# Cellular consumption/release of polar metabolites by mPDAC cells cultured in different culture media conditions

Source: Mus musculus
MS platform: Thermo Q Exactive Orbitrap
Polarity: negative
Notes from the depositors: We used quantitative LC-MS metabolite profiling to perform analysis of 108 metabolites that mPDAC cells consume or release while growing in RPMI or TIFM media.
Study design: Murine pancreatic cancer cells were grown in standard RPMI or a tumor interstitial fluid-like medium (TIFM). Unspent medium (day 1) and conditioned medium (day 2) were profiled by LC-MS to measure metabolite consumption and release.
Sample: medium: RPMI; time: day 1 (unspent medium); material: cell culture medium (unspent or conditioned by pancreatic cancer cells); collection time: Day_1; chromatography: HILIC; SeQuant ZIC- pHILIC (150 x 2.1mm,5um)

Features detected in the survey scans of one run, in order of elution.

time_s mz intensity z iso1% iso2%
820 94.972 2.9e4 - - -
820 277.933 1.8e4 - - -
820 159.584 1.8e4 - - -
821 407.905 3.9e4 - - -
821 159.525 3.2e4 - - -
821 364.892 2.9e4 - - -
821 107.935 2.1e4 - - -
821 127.949 2.0e4 - - -
822 241.059 6.6e4 - - -
822 80.917 5.9e4 - - -
822 137.942 4.4e4 - - -
822 131.995 3.2e4 - - -
822 485.883 2.8e4 - - -
822 489.070 2.6e4 - - -
822 485.137 2.6e4 - - -
822 396.868 2.4e4 - - -
822 466.872 2.0e4 - - -
822 99.009 1.9e4 - - -
823 228.934 7.5e4 - - -
823 424.021 2.9e4 - - -
823 150.032 2.0e4 - - -
824 286.914 1.6e5 - - -
824 159.526 3.7e4 - - -
824 467.144 2.4e4 - - -
824 372.868 1.9e4 - - -
826 392.866 2.4e4 - - -
826 118.999 1.8e4 - - -
827 474.846 3.7e4 - - -
827 865.177 2.2e4 - - -
827 523.381 1.8e4 - - -
828 314.850 2.5e4 - - -
828 209.069 2.4e4 - - -
828 414.849 2.4e4 - - -
828 140.979 2.0e4 - - -
828 178.055 2.0e4 - - -
828 458.843 1.9e4 - - -
829 317.851 3.1e4 - - -
829 227.131 2.1e4 - - -
829 159.068 1.8e4 - - -
830 316.850 4.2e4 - - -
830 115.004 3.6e4 - - -
830 424.060 3.2e4 - - -
830 293.893 3.0e4 - - -
830 408.903 2.3e4 - - -
830 115.922 2.2e4 - - -
832 166.959 7.3e4 - - -
832 234.874 7.1e4 - - -
832 312.852 4.4e4 - - -
832 315.851 4.2e4 - - -
832 320.853 2.6e4 - - -
832 335.062 2.2e4 - - -
833 240.873 1.2e5 - - -
833 318.851 6.1e4 - - -
834 237.873 8.5e4 - - -
834 239.873 5.4e4 - - -
834 498.832 1.9e4 - - -
835 242.875 5.2e4 - - -
835 136.937 3.3e4 - - -
835 297.920 2.4e4 - - -
835 222.917 2.0e4 - - -
835 259.923 1.7e4 - - -
837 94.994 9.7e4 - - -
837 188.941 8.9e4 - - -
837 238.872 7.8e4 - - -
837 172.971 6.3e4 - - -
837 391.911 2.9e4 - - -
837 294.891 2.5e4 - - -
838 313.933 1.7e5 - - -
838 172.952 7.4e4 - - -
838 236.872 4.8e4 - - -
839 107.046 1.7e4 - - -
840 172.967 6.3e4 - - -
840 94.972 3.6e4 - - -
840 104.004 3.5e4 - - -
840 172.937 2.0e4 - - -
840 172.980 1.7e4 - - -
841 163.989 1.7e4 - - -
843 291.057 2.0e4 - - -
843 237.959 1.8e4 - - -
843 350.359 1.7e4 - - -
844 151.119 1.8e5 - - -
844 397.044 5.6e4 - - -
844 313.188 3.4e4 - - -
844 357.029 2.3e4 - - -
845 236.955 6.0e4 - - -
845 159.530 3.7e4 - - -
845 159.068 2.0e4 - - -
846 185.092 4.3e4 - - -
846 229.082 3.7e4 - - -
846 408.668 2.5e4 - - -
846 123.990 1.9e4 - - -
846 350.363 1.8e4 - - -
847 325.086 4.5e4 - - -
847 241.088 3.2e4 - - -
847 265.059 2.0e4 - - -
849 332.899 2.3e4 - - -
849 523.385 2.0e4 - - -
850 146.103 1.2e5 - - -
850 237.952 4.2e4 - - -
850 115.004 4.1e4 - - -
851 156.945 6.2e4 - - -
851 662.398 2.3e4 - - -
851 170.084 2.1e4 - - -
851 315.930 2.1e4 - - -
851 334.102 2.1e4 - - -
851 231.008 1.9e4 - - -
852 94.994 1.2e5 - - -
852 553.868 2.2e4 - - -
852 464.158 1.9e4 - - -
852 74.025 1.8e4 - - -
853 172.953 8.3e4 - - -
853 220.938 2.8e4 - - -
853 134.962 1.8e4 - - -
853 175.963 1.8e4 - - -
853 211.099 1.8e4 - - -
855 172.971 6.0e4 - - -
855 184.969 5.3e4 - - -
855 288.952 2.1e4 - - -
855 154.089 1.8e4 - - -
856 222.917 1.9e4 - - -
857 350.863 5.1e4 - - -
857 137.942 2.2e4 - - -
857 118.928 2.2e4 - - -
857 364.892 2.2e4 - - -
857 414.879 1.9e4 - - -
857 272.924 1.8e4 - - -
858 94.994 1.2e5 - - -
858 484.883 4.4e4 1 28 -
858 274.882 3.7e4 - - -
858 865.173 2.2e4 - - -
858 354.881 1.9e4 - - -
858 252.926 1.9e4 - - -
859 311.904 1.0e5 - - -
859 273.885 6.7e4 - - -
859 196.905 6.5e4 - - -
859 135.946 4.0e4 - - -
859 314.933 2.9e4 - - -
859 215.965 2.1e4 - - -
859 212.930 1.7e4 - - -
861 290.896 5.3e4 - - -
861 196.912 2.4e4 - - -
861 412.094 1.8e4 - - -
861 137.988 1.7e4 - - -
862 257.927 2.2e4 - - -
862 116.036 2.0e4 - - -
863 638.103 3.2e4 - - -
863 523.374 2.1e4 - - -
864 234.923 1.6e5 - - -
864 94.994 1.4e5 - - -
864 175.956 4.3e4 - - -
864 115.004 3.6e4 - - -
864 164.037 2.8e4 - - -
864 114.935 2.5e4 - - -
864 143.072 2.3e4 - - -
864 176.953 1.7e4 - - -
865 233.926 2.1e5 1 11 -
865 136.938 3.4e4 - - -
867 235.081 5.5e4 - - -
867 368.874 2.0e4 - - -
867 668.068 1.8e4 - - -
868 159.528 3.6e4 - - -
868 156.068 1.8e4 - - -
869 301.053 4.5e4 - - -
869 91.031 3.7e4 - - -
869 235.923 1.9e4 - - -
869 134.029 1.8e4 - - -
870 485.029 2.5e4 - - -
870 343.066 1.9e4 - - -
870 350.362 1.8e4 - - -
871 94.922 2.4e4 - - -
871 409.201 2.2e4 - - -
871 95.041 2.2e4 - - -
871 453.184 2.1e4 - - -
871 662.390 2.0e4 - - -
871 423.933 1.9e4 - - -
873 257.089 7.0e4 - - -
873 166.995 3.0e4 - - -
873 293.065 2.1e4 - - -
873 160.084 1.8e4 - - -
873 753.660 1.8e4 - - -
874 347.072 4.2e4 - - -
874 467.178 1.8e4 - - -
875 229.064 2.3e4 - - -
876 353.239 9.9e4 - - -
876 549.333 4.0e4 - - -
876 397.203 2.4e4 - - -
876 350.359 1.9e4 - - -
876 159.471 1.8e4 - - -
877 180.123 4.0e4 - - -
877 221.156 2.5e4 - - -
877 159.588 2.0e4 - - -
877 81.046 1.8e4 - - -
877 112.041 1.7e4 - - -
879 521.331 2.1e5 1 21 -
879 173.098 1.1e5 - - -
879 178.123 1.0e5 - - -
879 527.352 9.1e4 1 19 -
879 173.112 7.4e4 - - -
879 583.333 6.8e4 - - -
879 695.448 6.6e4 1 36 -
879 701.467 4.9e4 - - -
879 173.116 4.6e4 - - -
879 589.353 3.8e4 - - -
879 409.733 2.8e4 - - -
879 250.850 1.7e4 - - -
880 369.201 2.0e5 1 15 -
880 136.100 1.3e5 - - -
880 173.113 8.6e4 - - -
880 565.297 4.1e4 - - -
880 717.428 3.9e4 - - -
880 154.063 3.9e4 - - -
880 115.004 3.9e4 - - -
880 251.096 2.9e4 - - -
880 196.091 2.6e4 - - -
880 533.371 2.4e4 - - -
880 173.127 2.3e4 - - -
880 662.401 2.2e4 - - -
880 173.091 2.1e4 - - -
880 723.448 2.1e4 - - -
880 445.196 1.7e4 - - -
881 174.103 1.7e5 - - -
881 156.079 1.1e5 - - -
881 173.099 1.1e5 - - -
881 169.100 1.0e5 - - -
881 543.313 7.0e4 1 30 -
881 201.108 6.2e4 - - -
881 475.166 3.2e4 - - -
881 271.083 3.2e4 - - -
881 739.410 2.4e4 - - -
881 553.825 2.2e4 - - -
882 94.993 1.6e5 - - -
882 173.082 2.9e4 - - -
882 159.589 2.0e4 - - -
882 173.131 1.9e4 - - -
882 584.335 1.8e4 - - -
883 178.061 3.1e4 - - -
883 571.317 1.9e4 - - -
884 391.183 6.2e4 - - -
884 110.026 1.7e4 - - -
886 94.978 1.1e5 1 9 -
886 118.052 2.4e4 - - -
886 83.037 2.3e4 - - -
886 373.069 1.8e4 - - -
887 375.221 6.6e4 - - -
887 159.531 3.8e4 - - -
887 343.066 2.2e4 - - -
887 95.041 2.2e4 - - -
888 77.015 4.3e4 - - -
889 172.971 6.8e4 - - -
889 279.071 4.2e4 - - -
889 115.004 3.4e4 - - -
889 94.922 2.3e4 - - -
889 142.052 1.9e4 - - -
890 94.994 1.5e5 - - -
890 172.967 5.8e4 - - -
890 553.868 2.1e4 - - -
892 234.930 2.3e4 - - -
893 301.053 4.8e4 - - -
893 104.004 3.3e4 - - -
893 638.121 2.9e4 - - -
893 143.109 2.3e4 - - -
893 133.925 1.8e4 - - -
893 385.036 1.7e4 - - -
895 172.951 7.6e4 - - -
895 424.063 3.3e4 - - -
895 115.004 3.0e4 - - -
895 112.986 2.0e4 - - -
895 865.175 2.0e4 - - -
895 423.940 1.7e4 - - -
898 159.528 3.4e4 - - -
898 753.662 1.8e4 - - -
899 335.028 2.5e4 - - -
899 275.882 2.2e4 - - -
899 408.668 1.9e4 - - -
899 103.004 1.8e4 - - -
901 312.852 2.1e4 - - -
901 257.927 2.0e4 - - -
904 291.896 4.0e4 - - -
904 242.875 2.0e4 - - -
904 391.911 1.9e4 - - -
905 238.872 3.9e4 - - -
905 159.536 3.7e4 - - -
905 239.873 2.1e4 - - -
905 492.561 2.1e4 - - -
905 200.953 1.8e4 - - -
905 412.094 1.8e4 - - -
906 290.896 1.7e5 - - -
906 369.874 2.6e4 - - -
906 335.035 2.0e4 - - -
907 103.702 1.7e4 - - -
908 194.898 4.8e4 - - -
908 157.052 1.9e4 - - -
909 104.004 4.0e4 - - -
909 194.954 2.1e4 - - -
909 388.895 1.9e4 - - -
911 115.004 3.8e4 - - -
911 115.922 2.5e4 - - -
911 311.171 1.8e4 - - -
911 430.838 1.8e4 - - -
912 172.953 5.3e4 - - -
912 194.900 4.8e4 - - -
912 103.702 1.8e4 - - -
913 94.978 1.0e5 - - -
913 194.898 5.0e4 - - -
913 143.917 3.6e4 - - -
913 159.532 3.6e4 - - -
913 337.901 2.3e4 - - -
913 429.841 2.0e4 - - -
914 114.935 9.9e4 - - -
914 446.852 4.1e4 - - -
914 99.926 3.2e4 - - -
914 314.933 2.2e4 - - -
914 523.382 2.0e4 - - -
914 159.068 1.8e4 - - -
915 194.917 5.1e4 - - -
915 172.967 4.7e4 - - -
915 331.002 2.2e4 - - -
915 116.026 1.9e4 - - -
915 99.009 1.9e4 - - -
915 157.052 1.8e4 - - -
915 103.005 1.8e4 - - -
915 350.363 1.8e4 - - -
917 94.994 1.6e5 - - -
917 368.874 6.7e4 - - -
917 118.928 6.1e4 - - -
917 159.475 1.8e4 - - -
918 351.863 5.7e4 - - -
918 194.915 3.7e4 - - -
918 176.896 3.6e4 - - -
918 197.905 2.8e4 - - -
918 159.593 2.0e4 - - -
918 175.063 1.7e4 - - -
919 193.913 1.9e4 - - -
919 94.968 1.8e4 - - -
920 256.238 2.4e4 - - -
920 87.317 2.0e4 - - -
921 638.114 2.7e4 - - -
921 553.838 2.6e4 - - -
921 523.371 1.9e4 - - -
923 350.863 2.2e5 - - -
923 348.869 2.2e4 - - -
923 335.034 2.1e4 - - -
923 256.881 1.9e4 - - -
923 448.850 1.8e4 - - -
924 274.882 1.2e5 - - -
924 294.402 1.7e4 - - -
924 264.922 1.7e4 - - -
924 231.008 1.7e4 - - -
925 352.860 3.4e4 - - -
925 104.004 2.5e4 - - -
925 197.912 1.9e4 - - -
926 428.841 5.2e4 - - -
926 123.990 1.9e4 - - -
926 103.702 1.9e4 - - -
926 277.933 1.7e4 - - -
928 270.891 5.9e4 - - -
928 420.857 2.3e4 - - -
929 259.923 1.8e4 - - -
930 196.912 8.0e4 - - -
930 112.938 7.9e4 - - -
930 224.918 2.0e4 - - -
930 140.073 1.9e4 - - -
932 159.532 3.9e4 - - -
932 360.891 2.4e4 - - -
934 94.973 4.0e4 - - -
934 94.971 2.0e4 - - -
935 112.986 2.1e4 - - -
935 103.005 1.9e4 - - -
937 172.952 4.4e4 - - -
937 523.377 1.8e4 - - -
938 94.978 9.1e4 - - -
940 662.397 2.5e4 - - -
940 340.996 1.8e4 - - -
940 215.965 1.8e4 - - -
941 865.174 2.6e4 - - -
941 553.821 2.5e4 - - -
941 335.031 1.9e4 - - -
941 520.812 1.9e4 - - -
941 429.841 1.8e4 - - -
941 159.471 1.8e4 - - -
942 424.022 2.5e4 - - -
942 156.956 1.7e4 - - -
943 137.942 3.2e4 - - -
943 200.953 1.7e4 - - -
944 319.902 1.8e4 - - -
944 277.933 1.7e4 - - -
947 94.994 1.8e5 - - -
947 474.846 2.1e4 - - -
948 172.967 3.6e4 - - -
949 133.925 1.7e4 - - -
951 94.972 4.1e4 - - -
951 362.061 2.6e4 - - -
951 131.047 1.8e4 - - -
951 350.359 1.8e4 - - -
952 586.765 1.8e4 - - -
953 238.894 2.2e5 - - -
953 260.876 3.8e4 - - -
953 318.861 3.8e4 - - -
953 252.926 3.6e4 - - -
953 335.064 2.2e4 - - -
